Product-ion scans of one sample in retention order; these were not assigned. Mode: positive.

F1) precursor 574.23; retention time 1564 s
198.999 10
270.984 100
272.957 17
317.077 9
318.945 28
319.815 18
320.926 9
345.008 33
555.100 19
556.278 24

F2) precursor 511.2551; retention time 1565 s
191.039 17
211.209 27
229.188 35
285.193 100
327.205 14
332.912 18
423.702 15
430.103 19
437.132 20
493.272 20

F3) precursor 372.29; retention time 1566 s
128.992 12
146.913 25
192.084 9
258.988 28
260.187 11
271.112 17
313.354 13
327.253 100
354.217 26
372.293 27

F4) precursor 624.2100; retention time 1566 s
304.166 31
504.325 32
525.385 40
563.492 45
564.085 32
567.490 43
577.805 100
578.492 54
584.622 75
605.024 31

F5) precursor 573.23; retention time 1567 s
198.984 16
262.921 4
270.985 95
316.964 31
318.935 100
319.924 4
345.053 36
455.183 6
537.032 6
555.283 10

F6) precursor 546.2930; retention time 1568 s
303.193 14
304.179 24
410.959 11
473.072 13
487.249 14
511.069 15
512.265 54
528.644 60
529.352 45
529.892 100

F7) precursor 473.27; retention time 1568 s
134.914 21
295.132 100
413.282 70
431.213 63
455.326 17

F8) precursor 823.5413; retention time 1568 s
601.861 28
615.561 26
651.345 37
688.930 11
701.181 11
703.593 12
739.487 12
742.809 13
763.393 100
805.168 45

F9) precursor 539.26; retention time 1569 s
253.200 100
254.245 17
342.348 11
384.978 11
456.459 20
457.304 24
465.550 22
481.389 42
483.318 15
521.259 23

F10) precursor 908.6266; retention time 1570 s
431.165 70
574.194 19
611.612 68
728.564 67
735.447 21
738.264 74
749.710 18
789.808 41
848.925 100
889.797 93

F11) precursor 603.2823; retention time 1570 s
265.158 13
266.970 13
285.252 24
301.993 12
375.271 22
377.194 54
543.609 11
563.902 11
585.328 100
593.704 10

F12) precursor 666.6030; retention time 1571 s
377.261 8
487.179 17
489.116 10
548.376 25
593.000 11
607.335 100
608.385 13
648.726 14
649.412 19
650.333 10

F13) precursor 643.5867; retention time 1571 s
524.292 52
529.176 41
561.327 45
585.295 30
600.195 44
607.288 23
608.120 67
609.074 100
626.262 68
627.256 25

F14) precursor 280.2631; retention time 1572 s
134.172 4
199.216 7
225.158 4
245.199 5
246.161 56
263.216 14
264.176 100

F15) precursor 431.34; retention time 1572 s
227.000 7
294.924 10
362.769 35
395.260 4
413.270 100

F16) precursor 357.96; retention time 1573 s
276.336 4
316.842 100
339.162 5

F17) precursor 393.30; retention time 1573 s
149.108 45
150.035 59
281.158 100
325.121 49
351.768 33
357.161 54
364.323 25
375.194 60
376.242 21
379.255 19

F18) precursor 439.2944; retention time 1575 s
421.154 9
422.179 100

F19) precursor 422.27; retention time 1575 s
121.064 41
206.076 13
217.061 100
232.123 5
322.198 5
328.171 51
340.395 9
341.338 12
380.735 5
404.236 7

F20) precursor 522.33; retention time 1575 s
428.088 24
454.129 55
462.326 54
464.409 39
487.384 26
493.184 32
503.376 62
504.432 100
505.183 72
506.485 29

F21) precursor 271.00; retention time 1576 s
225.844 100
253.011 4

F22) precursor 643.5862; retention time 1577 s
426.506 30
474.910 29
503.257 26
507.092 64
575.626 32
583.300 44
605.247 71
607.315 100
608.728 31
625.466 48

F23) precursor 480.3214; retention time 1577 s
273.083 32
367.118 60
402.813 32
419.426 41
423.254 37
435.256 47
448.336 34
461.322 69
462.235 100
463.081 97

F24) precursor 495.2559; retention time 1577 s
157.092 8
317.183 11
333.201 14
334.084 36
355.243 6
383.122 100
435.300 12
453.300 24
453.828 10
477.250 10

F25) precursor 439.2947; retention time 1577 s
421.134 4
422.297 10
423.226 100

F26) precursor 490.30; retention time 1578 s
212.184 100
332.988 16
404.389 28
408.364 47
418.275 20
432.260 40
444.146 31
444.999 30
472.216 70
473.027 16

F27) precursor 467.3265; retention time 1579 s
300.238 10
312.135 7
384.237 10
399.245 7
407.193 8
422.192 100
428.820 6
438.689 9
449.203 17
449.857 7

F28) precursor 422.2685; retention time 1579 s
120.911 56
206.116 34
217.159 95
218.005 71
328.340 44
341.183 100
342.094 36
381.184 45
394.884 43
405.199 71

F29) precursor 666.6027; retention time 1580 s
355.175 21
482.350 11
502.536 10
585.461 19
606.447 38
607.350 100
630.211 11
648.133 41
648.656 13
649.812 11

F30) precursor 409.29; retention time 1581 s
225.056 9
277.322 7
279.167 6
281.190 100
297.201 40
309.106 8
340.902 13
367.972 6
380.831 10
391.043 32

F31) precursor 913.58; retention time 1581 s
572.483 2
656.626 2
657.388 16
659.350 22
666.738 1
672.850 2
701.021 2
761.449 2
845.162 5
913.571 100

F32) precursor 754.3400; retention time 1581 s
493.138 11
549.107 100
643.088 25
694.350 7

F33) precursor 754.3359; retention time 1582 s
492.957 5
549.117 50
550.139 100
643.183 5
644.014 33
695.251 8

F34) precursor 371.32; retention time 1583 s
111.018 13
128.931 42
146.869 66
240.933 35
258.952 100
303.090 8
327.748 12
329.062 20
330.031 10
353.158 16

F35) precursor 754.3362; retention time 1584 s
494.351 6
549.261 13
550.091 43
551.097 100
578.427 6
613.791 21
643.942 24
645.116 31
658.515 6
720.868 7

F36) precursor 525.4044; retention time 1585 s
217.016 9
233.213 100
314.338 7
337.163 7
357.269 14
364.815 7
417.108 6
465.184 13
488.445 14
507.297 21

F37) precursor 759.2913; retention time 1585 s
328.229 30
463.172 36
503.321 100
556.278 47
613.256 52
663.225 28
683.006 34
692.621 32
723.754 29
742.295 47

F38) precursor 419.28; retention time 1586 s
171.105 13
293.131 100
310.114 11
361.163 13
378.150 12
383.059 17
392.395 28
401.339 25
401.854 14
402.406 11

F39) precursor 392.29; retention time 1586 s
148.959 100
150.013 67
166.943 44
168.001 53
279.218 43
280.153 63
310.288 20
333.044 21
374.814 44
382.728 26

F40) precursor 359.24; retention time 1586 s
227.219 13
243.029 15
276.255 36
278.079 35
299.266 18
303.146 11
316.744 53
317.899 100
330.196 14
341.125 63

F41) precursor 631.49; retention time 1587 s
319.312 100
375.371 58
387.066 26
494.829 33
495.452 42
564.309 22
568.084 25
573.395 50
585.209 27
613.510 73

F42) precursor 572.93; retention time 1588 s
271.066 7
316.929 52
317.902 30
318.866 100
504.831 4
536.343 4
538.293 7
554.283 5
555.246 12

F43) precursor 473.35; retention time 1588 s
134.945 8
295.176 47
315.183 4
353.347 10
413.254 78
431.227 100
431.743 7
455.316 17

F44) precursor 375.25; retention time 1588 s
208.255 15
213.034 23
249.084 26
292.235 22
307.064 20
333.235 18
357.056 19
358.028 13
360.367 13
375.251 100

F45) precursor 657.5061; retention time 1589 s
319.231 100
368.070 56
375.365 80
388.290 89
445.352 63
457.079 56
519.370 59
521.100 58
598.494 56
629.256 57

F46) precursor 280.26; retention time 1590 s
142.121 6
167.119 5
179.190 5
184.191 5
202.054 10
203.131 6
210.132 6
224.149 8
245.137 55
263.169 100

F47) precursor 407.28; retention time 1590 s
252.268 16
281.220 45
287.232 22
294.132 19
295.141 100
339.134 20
365.213 18
370.958 20
389.259 67
390.389 28

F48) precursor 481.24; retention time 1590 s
314.287 5
319.125 100
344.981 8
362.311 5
368.287 6
375.189 10
412.437 5
425.027 6
462.509 20
463.150 12

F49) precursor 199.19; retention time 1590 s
68.977 16
82.971 16
95.072 29
96.983 22
99.996 15
111.059 16
128.929 19
157.172 18
171.096 16
181.184 100

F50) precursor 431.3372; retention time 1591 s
226.958 10
294.924 10
362.801 56
371.340 5
413.300 100
414.416 7

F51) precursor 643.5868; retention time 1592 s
372.735 43
563.582 45
566.975 39
575.700 36
584.802 54
603.219 50
609.229 73
613.095 27
626.375 100
627.494 48

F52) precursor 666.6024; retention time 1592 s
383.090 10
425.322 7
527.219 7
530.712 9
531.232 16
596.440 7
607.352 100
608.460 27
621.288 9
649.336 20

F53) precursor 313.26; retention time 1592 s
95.068 45
104.920 42
108.947 100
123.127 50
137.169 47
244.822 66
257.188 71
263.282 56
271.148 40
295.156 99

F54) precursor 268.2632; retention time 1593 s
123.058 8
135.012 6
149.079 10
156.048 6
163.107 10
177.174 8
194.021 7
212.097 5
233.176 100
251.142 97

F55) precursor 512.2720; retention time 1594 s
321.984 34
334.044 36
349.260 32
411.865 52
430.132 41
454.259 32
456.314 30
493.386 32
494.114 70
495.009 100

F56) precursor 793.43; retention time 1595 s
613.328 11
673.564 18
718.264 6
733.369 100
734.243 8
735.078 6
747.048 9
754.635 6
757.502 8
775.490 15

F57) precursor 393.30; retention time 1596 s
148.937 15
167.019 14
231.109 16
260.970 14
281.232 100
325.285 25
348.318 12
350.710 17
375.146 46
376.224 25

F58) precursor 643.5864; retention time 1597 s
380.124 29
449.147 28
539.213 23
542.445 39
574.402 23
597.990 30
599.200 44
608.242 57
625.555 100
626.222 31

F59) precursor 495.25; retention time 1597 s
333.123 14
334.170 29
335.207 22
361.132 11
369.197 15
383.039 100
435.188 24
437.332 16
453.167 99
477.091 34

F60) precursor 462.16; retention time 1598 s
282.148 7
295.108 100
337.233 8
340.873 5
379.243 11
380.231 20
406.359 6
407.665 7
443.296 14
444.211 6

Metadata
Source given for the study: sea water
Instrument: TSQ Vantage (Thermo Scientific)
Run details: method: reverse phase LC, TSQ Vantage SRM, ESI; setting: coastal bay, surface water; material: surface seawater
Dataset: MetaboLights MTBLS293 - GNPS Metabolites from surface seawater collected in Narragansett Bay
Keywords: sea water
